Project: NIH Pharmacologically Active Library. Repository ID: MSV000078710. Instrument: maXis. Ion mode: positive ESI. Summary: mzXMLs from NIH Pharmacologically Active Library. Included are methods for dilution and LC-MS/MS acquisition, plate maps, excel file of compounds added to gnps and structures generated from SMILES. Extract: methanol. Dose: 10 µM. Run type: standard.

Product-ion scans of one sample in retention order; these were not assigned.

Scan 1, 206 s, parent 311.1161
mzs <- c(91.050, 105.068, 107.048, 109.065, 115.057, 117.067, 118.075, 119.089, 128.062, 129.067, 130.077, 131.081, 133.063, 133.100, 135.042, 135.093, 141.069, 142.073, 145.064, 145.100, 147.082, 157.102, 159.078, 161.055, 161.089, 173.096, 175.071, 175.110, 177.092, 183.081, 185.093, 187.108, 188.084, 189.052, 201.088, 215.069)
intensities <- c(35, 72, 39, 53, 46, 63, 48, 36, 84, 59, 37, 35, 30, 83, 45, 31, 37, 55, 99, 84, 68, 58, 42, 88, 41, 68, 37, 100, 35, 38, 73, 41, 42, 31, 42, 33)

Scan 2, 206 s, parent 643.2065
mzs <- c(90.045, 106.880, 128.908, 131.988, 139.078, 157.072, 169.100, 175.888, 210.087, 218.149, 255.271, 274.740, 282.912, 308.120, 312.094, 314.677, 317.196, 330.118, 332.959, 333.093, 333.199, 334.101, 335.110, 335.856, 337.101, 338.762, 351.106, 352.119, 367.175, 420.059, 422.956, 471.145, 479.110, 485.145, 494.147, 518.038)
intensities <- c(5, 3, 4, 4, 3, 5, 3, 4, 3, 4, 4, 3, 3, 4, 4, 4, 3, 4, 3, 100, 3, 16, 11, 3, 3, 3, 15, 4, 3, 3, 3, 4, 3, 3, 4, 4)

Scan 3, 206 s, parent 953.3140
mzs <- c(288.352, 314.147, 322.667, 329.236, 333.094, 334.105, 335.098, 351.093, 351.142, 355.046, 365.134, 371.279, 397.828, 401.098, 417.018, 418.069, 469.069, 471.892, 521.632, 543.003, 589.063, 592.057, 599.933, 634.052, 660.872, 671.733, 677.725, 708.996, 729.761, 781.839, 791.928, 797.848, 804.101, 813.690, 886.639, 932.058)
intensities <- c(27, 16, 22, 15, 100, 16, 16, 23, 17, 20, 19, 22, 16, 21, 20, 47, 25, 21, 21, 15, 19, 21, 18, 23, 16, 17, 15, 23, 18, 17, 17, 19, 16, 25, 22, 16)

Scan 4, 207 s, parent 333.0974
mzs <- c(50.005, 55.075, 56.038, 71.084, 82.993, 86.023, 89.036, 99.039, 118.064, 119.046, 126.047, 129.048, 130.061, 131.060, 137.029, 140.138, 142.051, 144.082, 145.072, 157.076, 157.174, 158.086, 159.089, 169.014, 170.072, 172.084, 173.100, 183.090, 185.095, 200.119, 201.126, 203.113, 206.989, 208.087, 258.883, 309.764)
intensities <- c(14, 3, 10, 11, 3, 13, 15, 9, 12, 10, 9, 14, 22, 14, 12, 9, 13, 4, 11, 100, 3, 16, 11, 11, 10, 16, 10, 8, 28, 97, 11, 10, 8, 9, 10, 7)

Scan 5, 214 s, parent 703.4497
mzs <- c(252.904, 290.121, 291.112, 299.953, 309.925, 331.870, 339.381, 339.928, 361.272, 361.969, 362.226, 363.213, 364.089, 364.213, 365.225, 378.942, 383.879, 403.037, 426.829, 429.320, 431.149, 446.769, 470.531, 542.014, 552.790, 559.092, 585.786, 689.036)
intensities <- c(9, 17, 25, 19, 18, 19, 9, 5, 20, 15, 16, 100, 21, 34, 17, 21, 13, 11, 19, 4, 10, 14, 8, 17, 16, 12, 13, 8)

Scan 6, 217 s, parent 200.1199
mzs <- c(83.926, 91.052, 95.911, 102.031, 103.055, 116.050, 117.017, 117.057, 118.046, 118.061, 127.041, 129.045, 130.045, 130.067, 131.043, 131.060, 138.969, 140.957, 141.063, 142.049, 143.053, 143.072, 144.078, 156.069, 157.075, 164.182, 168.068, 169.077, 170.070, 173.083, 173.111, 174.936, 177.971, 184.088, 185.093, 186.095)
intensities <- c(31, 31, 28, 55, 24, 32, 29, 25, 25, 22, 27, 100, 31, 49, 30, 25, 23, 22, 23, 62, 22, 25, 23, 25, 84, 23, 23, 23, 49, 25, 25, 30, 29, 23, 52, 24)

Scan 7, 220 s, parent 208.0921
mzs <- c(94.057, 98.988, 105.046, 110.974, 124.037, 132.053, 133.063, 134.068, 138.019, 138.965, 146.025, 157.926, 164.028, 165.033, 166.043, 167.031, 178.112, 198.804, 201.918, 206.122, 208.093)
intensities <- c(17, 16, 22, 22, 10, 12, 80, 23, 15, 17, 14, 12, 18, 100, 21, 52, 15, 6, 16, 10, 62)

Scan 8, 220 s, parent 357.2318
mzs <- c(81.894, 145.048, 153.069, 154.066, 154.931, 156.075, 157.075, 159.091, 166.028, 167.069, 168.074, 170.074, 170.123, 179.963, 180.075, 180.203, 182.081, 185.098, 185.118, 194.093, 197.107, 197.125, 199.119, 208.064, 210.092, 217.250, 223.119, 227.972, 255.216, 266.129, 267.139, 267.937, 268.150, 284.141, 285.141, 300.892)
intensities <- c(29, 22, 18, 19, 20, 22, 36, 21, 17, 23, 18, 27, 18, 20, 23, 18, 17, 42, 21, 19, 30, 24, 21, 18, 18, 20, 37, 19, 18, 32, 100, 20, 28, 56, 36, 19)

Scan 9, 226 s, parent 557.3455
mzs <- c(48.966, 122.949, 164.100, 165.108, 165.800, 220.938, 241.922, 253.008, 256.167, 257.167, 258.854, 285.099, 313.167, 313.202, 313.255, 337.930, 338.882, 357.066, 362.991, 386.268, 542.269)
intensities <- c(24, 24, 19, 22, 34, 26, 18, 15, 100, 26, 12, 23, 5, 8, 31, 27, 19, 21, 19, 17, 21)

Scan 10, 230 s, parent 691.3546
mzs <- c(46.955, 83.895, 88.930, 91.972, 98.085, 122.881, 122.903, 157.076, 158.056, 158.082, 159.908, 160.094, 170.056, 175.034, 178.208, 185.094, 194.062, 200.117, 200.157, 201.116, 202.920, 210.097, 222.099, 223.065, 223.104, 240.110, 241.113, 263.722, 325.692, 343.977, 350.366, 357.166, 358.171, 359.166, 381.951, 424.878)
intensities <- c(3, 3, 3, 4, 4, 3, 3, 17, 11, 3, 3, 3, 5, 3, 4, 5, 4, 70, 3, 16, 3, 8, 55, 3, 13, 76, 7, 3, 3, 3, 3, 100, 34, 6, 4, 3)

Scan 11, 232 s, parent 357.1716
mzs <- c(46.934, 70.069, 91.003, 116.050, 117.052, 120.995, 130.063, 142.055, 143.077, 145.046, 145.080, 157.075, 158.077, 170.069, 172.092, 173.085, 173.104, 174.119, 182.092, 184.091, 185.096, 186.103, 194.074, 200.116, 201.118, 204.023, 205.018, 205.038, 207.061, 222.101, 223.106, 240.109, 249.991, 309.207, 325.207, 340.233)
intensities <- c(12, 16, 10, 14, 14, 10, 10, 14, 15, 11, 14, 100, 22, 10, 14, 11, 11, 12, 11, 11, 13, 12, 10, 82, 19, 11, 12, 10, 12, 49, 12, 27, 10, 11, 11, 15)

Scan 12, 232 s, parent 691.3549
mzs <- c(85.086, 88.885, 98.020, 122.845, 129.045, 142.956, 143.063, 157.074, 158.057, 169.926, 171.088, 179.795, 185.099, 194.075, 200.116, 201.121, 202.121, 205.098, 210.101, 218.028, 221.963, 222.100, 223.104, 224.103, 234.992, 240.007, 240.109, 241.110, 242.121, 294.286, 320.743, 338.843, 357.168, 358.171, 359.173, 390.832)
intensities <- c(3, 2, 3, 2, 3, 4, 3, 20, 7, 2, 3, 3, 2, 3, 50, 9, 6, 2, 10, 3, 2, 52, 8, 3, 2, 2, 68, 15, 3, 2, 2, 3, 100, 17, 4, 3)

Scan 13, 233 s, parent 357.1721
mzs <- c(95.108, 115.034, 123.118, 129.047, 130.070, 130.858, 132.082, 133.058, 134.098, 142.063, 151.071, 157.074, 158.076, 159.046, 159.086, 160.057, 162.095, 168.071, 177.033, 185.094, 191.011, 191.029, 200.117, 204.020, 212.002, 214.950, 215.140, 222.104, 236.049, 239.021, 240.115, 241.035, 241.109, 245.162, 296.195, 355.148)
intensities <- c(12, 16, 16, 25, 12, 13, 12, 14, 11, 11, 17, 100, 15, 18, 17, 19, 15, 24, 13, 33, 11, 11, 12, 25, 12, 14, 14, 29, 17, 15, 12, 17, 15, 15, 15, 15)

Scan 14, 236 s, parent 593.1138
mzs <- c(138.051, 157.134, 192.021, 203.150, 215.093, 235.074, 239.975, 271.956, 272.038, 272.930, 273.949, 281.950, 283.954, 290.321, 302.966, 303.980, 304.980, 305.973, 311.995, 312.966, 313.985, 315.019, 315.963, 329.058, 331.062, 346.021, 347.028, 348.025, 349.037, 356.016, 358.015, 419.414, 461.709, 479.144, 498.492, 561.070)
intensities <- c(26, 28, 31, 20, 31, 23, 22, 59, 26, 24, 27, 23, 20, 22, 47, 32, 23, 47, 25, 24, 73, 22, 27, 23, 22, 100, 26, 40, 21, 24, 23, 29, 23, 26, 22, 27)

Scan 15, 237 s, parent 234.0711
mzs <- c(104.036, 109.018, 118.950, 119.037, 120.053, 121.030, 122.002, 122.032, 122.052, 126.956, 130.040, 131.024, 131.051, 136.011, 137.017, 147.031, 149.011, 152.987, 159.044, 159.176, 160.045, 163.019, 176.953, 190.000, 191.014, 192.018, 193.013, 195.048, 202.914, 204.050, 234.069)
intensities <- c(21, 7, 18, 20, 19, 13, 17, 17, 17, 14, 16, 13, 17, 15, 15, 19, 19, 13, 45, 18, 13, 49, 19, 13, 100, 48, 24, 18, 21, 19, 14)

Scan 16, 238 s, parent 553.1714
mzs <- c(47.062, 133.961, 142.010, 145.014, 148.072, 156.984, 204.935, 207.840, 234.069, 234.098, 240.043, 256.037, 258.035, 259.941, 263.983, 264.841, 266.098, 275.156, 278.896, 288.075, 289.058, 289.082, 291.068, 326.986, 339.220, 344.985, 348.052, 403.152, 438.833, 451.954, 454.951, 492.180, 507.231, 507.854, 514.031, 545.951)
intensities <- c(13, 12, 18, 12, 16, 12, 19, 13, 16, 8, 11, 12, 13, 14, 12, 12, 13, 10, 13, 100, 11, 12, 10, 10, 13, 9, 11, 10, 8, 10, 9, 17, 7, 10, 12, 15)

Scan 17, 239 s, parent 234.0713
mzs <- c(78.108, 104.924, 105.038, 108.997, 119.044, 120.044, 120.940, 120.999, 123.011, 131.047, 136.014, 139.005, 141.942, 147.041, 156.954, 158.041, 158.181, 159.042, 161.149, 162.014, 163.015, 164.024, 165.017, 168.148, 171.010, 172.988, 176.028, 186.045, 190.843, 191.013, 192.018, 194.021, 215.035)
intensities <- c(12, 19, 10, 10, 18, 9, 10, 13, 8, 12, 13, 12, 7, 31, 10, 18, 11, 71, 8, 9, 19, 10, 12, 10, 14, 11, 9, 9, 12, 100, 48, 14, 9)

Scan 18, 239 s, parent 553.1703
mzs <- c(62.946, 93.922, 97.953, 158.960, 191.958, 216.954, 234.068, 235.071, 258.045, 258.272, 260.060, 266.094, 267.113, 275.053, 288.077, 288.760, 289.081, 289.986, 290.057, 290.084, 298.126, 301.144, 317.986, 324.328, 357.164, 359.236, 359.681, 370.892, 372.753, 386.883, 390.785, 424.460, 437.196, 439.000, 475.179, 487.783)
intensities <- c(25, 18, 24, 16, 20, 18, 38, 22, 24, 7, 26, 33, 20, 17, 100, 8, 42, 13, 18, 19, 19, 11, 21, 3, 21, 20, 7, 16, 15, 12, 13, 16, 16, 13, 20, 16)

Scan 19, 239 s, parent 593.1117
mzs <- c(93.063, 105.042, 234.069, 256.936, 266.092, 270.704, 271.955, 272.958, 273.956, 281.948, 283.949, 285.970, 287.055, 287.973, 300.091, 302.977, 303.990, 304.028, 304.976, 305.985, 312.963, 313.972, 315.970, 315.975, 328.018, 329.991, 332.875, 346.024, 347.022, 356.020, 357.014, 358.015, 366.024, 446.824, 561.071, 564.045)
intensities <- c(29, 22, 32, 29, 20, 23, 34, 23, 37, 21, 28, 27, 20, 27, 20, 22, 26, 20, 22, 31, 25, 26, 23, 22, 20, 32, 31, 100, 49, 22, 22, 29, 24, 28, 23, 24)

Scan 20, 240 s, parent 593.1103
mzs <- c(91.873, 253.943, 255.940, 268.136, 270.945, 271.951, 273.954, 273.980, 274.961, 275.866, 281.963, 285.969, 286.971, 299.985, 303.979, 304.973, 310.735, 312.967, 328.839, 346.021, 347.047, 347.964, 348.021, 349.030, 356.021, 358.023, 360.350, 401.317, 404.981, 432.129, 434.068, 451.151, 457.123, 491.028, 533.127, 561.076)
intensities <- c(31, 65, 63, 30, 44, 100, 35, 45, 44, 38, 31, 55, 40, 43, 80, 58, 32, 32, 36, 88, 37, 32, 46, 32, 45, 45, 47, 32, 35, 30, 35, 31, 32, 33, 30, 35)

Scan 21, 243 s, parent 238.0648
mzs <- c(92.058, 92.071, 101.037, 102.046, 104.959, 107.088, 121.021, 124.110, 128.065, 131.068, 136.050, 137.014, 138.014, 139.019, 142.122, 143.068, 143.864, 144.105, 147.105, 150.026, 160.901, 165.006, 165.025, 166.054, 167.005, 167.077, 179.040, 181.092, 183.093, 186.803, 186.915, 196.111, 197.116, 206.034, 221.984, 235.941)
intensities <- c(21, 9, 16, 16, 17, 18, 13, 17, 21, 19, 59, 38, 10, 21, 100, 19, 18, 15, 18, 20, 20, 19, 17, 19, 11, 15, 18, 13, 18, 13, 11, 30, 9, 17, 15, 17)

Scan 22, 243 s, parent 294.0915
mzs <- c(115.055, 115.962, 123.112, 125.017, 128.050, 131.043, 136.982, 140.049, 145.048, 149.014, 151.015, 151.042, 156.053, 156.070, 157.099, 158.908, 162.062, 176.025, 179.990, 184.071, 185.080, 185.912, 199.080, 213.078, 216.939, 220.045, 234.034, 245.109, 246.088, 270.039, 290.142, 292.159)
intensities <- c(42, 28, 37, 31, 30, 26, 16, 24, 36, 100, 33, 21, 26, 33, 5, 26, 30, 30, 33, 33, 55, 37, 33, 23, 35, 42, 25, 25, 34, 24, 16, 21)

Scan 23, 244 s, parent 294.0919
mzs <- c(65.938, 97.996, 107.973, 113.015, 116.065, 116.961, 127.010, 127.034, 129.052, 129.079, 130.131, 131.036, 131.070, 140.044, 143.070, 145.099, 146.059, 147.168, 149.015, 151.010, 152.017, 156.075, 157.087, 158.086, 161.126, 171.023, 171.044, 174.042, 177.033, 180.166, 183.060, 184.074, 217.118, 220.049, 236.912, 238.907)
intensities <- c(21, 26, 18, 24, 22, 20, 22, 22, 20, 26, 21, 21, 23, 26, 18, 16, 24, 24, 100, 26, 25, 22, 18, 21, 23, 17, 24, 18, 22, 20, 29, 24, 22, 17, 22, 18)

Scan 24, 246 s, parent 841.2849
mzs <- c(128.073, 133.978, 288.693, 315.199, 319.123, 323.776, 328.085, 349.052, 373.176, 387.878, 390.867, 404.088, 416.725, 430.798, 431.133, 431.997, 432.130, 432.444, 433.130, 434.126, 434.136, 434.892, 436.680, 445.076, 495.050, 508.891, 558.340, 559.130, 560.161, 576.679, 595.791, 603.829, 670.196, 670.876, 680.749, 702.892)
intensities <- c(5, 4, 6, 5, 5, 5, 4, 7, 7, 4, 4, 5, 6, 5, 100, 4, 15, 5, 27, 8, 5, 5, 5, 6, 5, 5, 8, 4, 6, 4, 4, 4, 4, 4, 4, 6)

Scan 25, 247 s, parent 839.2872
mzs <- c(135.002, 176.906, 183.829, 221.122, 262.921, 285.240, 287.203, 294.098, 302.050, 319.129, 339.326, 350.292, 353.727, 363.887, 369.234, 373.072, 380.098, 385.163, 400.129, 403.105, 404.120, 425.313, 430.984, 431.131, 432.134, 433.129, 433.197, 434.133, 459.911, 545.100, 546.821, 556.155, 558.735, 673.002, 712.662, 734.974)
intensities <- c(6, 5, 7, 5, 6, 7, 5, 5, 6, 7, 6, 5, 6, 5, 7, 5, 6, 5, 6, 6, 8, 5, 6, 100, 36, 63, 6, 9, 5, 5, 6, 5, 7, 6, 6, 5)

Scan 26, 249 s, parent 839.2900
mzs <- c(107.963, 110.980, 128.962, 175.002, 196.083, 200.258, 226.029, 229.866, 232.181, 235.126, 243.230, 253.848, 271.936, 277.160, 291.319, 309.270, 313.675, 332.088, 350.116, 370.091, 402.941, 412.033, 429.100, 431.133, 431.229, 431.310, 431.844, 432.138, 433.130, 433.190, 434.135, 434.860, 581.013, 585.415, 756.574, 777.270)
intensities <- c(3, 3, 2, 3, 3, 3, 4, 4, 3, 2, 2, 3, 3, 3, 3, 2, 3, 4, 3, 3, 4, 4, 3, 100, 2, 3, 3, 27, 42, 3, 6, 3, 3, 4, 3, 4)

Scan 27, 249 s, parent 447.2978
mzs <- c(107.965, 157.019, 158.963, 184.036, 185.115, 194.889, 221.225, 231.744, 262.056, 283.927, 284.860, 288.879, 308.105, 321.171, 332.897, 342.067, 366.218, 413.112, 445.172, 447.295)
intensities <- c(13, 12, 7, 12, 18, 18, 17, 17, 15, 14, 20, 17, 23, 5, 17, 18, 15, 16, 22, 100)

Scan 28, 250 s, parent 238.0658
mzs <- c(65.004, 87.938, 93.031, 101.036, 102.045, 104.051, 105.032, 105.061, 111.863, 115.054, 121.848, 126.042, 128.060, 129.046, 130.054, 136.973, 137.014, 138.026, 139.012, 139.122, 140.001, 140.060, 142.064, 143.073, 155.021, 155.065, 164.023, 165.011, 166.015, 166.863, 167.004, 170.055, 178.042, 179.112, 180.041, 194.978)
intensities <- c(13, 15, 14, 28, 56, 15, 15, 14, 13, 61, 13, 14, 15, 31, 13, 13, 100, 13, 39, 13, 14, 13, 49, 57, 18, 15, 28, 44, 13, 15, 22, 36, 42, 13, 15, 16)

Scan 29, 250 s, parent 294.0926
mzs <- c(88.966, 90.954, 103.051, 115.055, 117.067, 128.050, 129.054, 129.100, 130.076, 142.050, 149.015, 150.018, 151.013, 151.198, 152.018, 152.184, 156.039, 156.081, 157.050, 157.086, 158.088, 159.043, 165.032, 170.059, 174.849, 178.014, 184.076, 185.085, 192.059, 193.057, 218.231, 220.050, 221.056, 222.047, 250.046, 255.080)
intensities <- c(7, 6, 6, 10, 8, 11, 10, 7, 10, 6, 100, 10, 30, 7, 7, 6, 6, 22, 7, 11, 6, 7, 7, 20, 6, 10, 15, 10, 13, 6, 6, 26, 10, 21, 6, 8)

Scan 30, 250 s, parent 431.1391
mzs <- c(159.076, 160.051, 179.003, 182.081, 183.920, 184.109, 203.025, 208.060, 216.139, 218.072, 225.138, 241.010, 245.159, 251.172, 256.095, 261.770, 265.178, 266.187, 268.720, 270.115, 287.011, 297.096, 297.130, 311.173, 313.185, 315.136, 315.765, 320.120, 327.047, 332.106, 359.082, 359.112, 372.238, 398.081, 412.284, 431.138)
intensities <- c(36, 28, 24, 24, 24, 19, 26, 23, 29, 19, 14, 26, 38, 35, 28, 19, 23, 35, 15, 24, 31, 27, 17, 24, 18, 17, 31, 17, 42, 20, 39, 18, 21, 21, 28, 100)
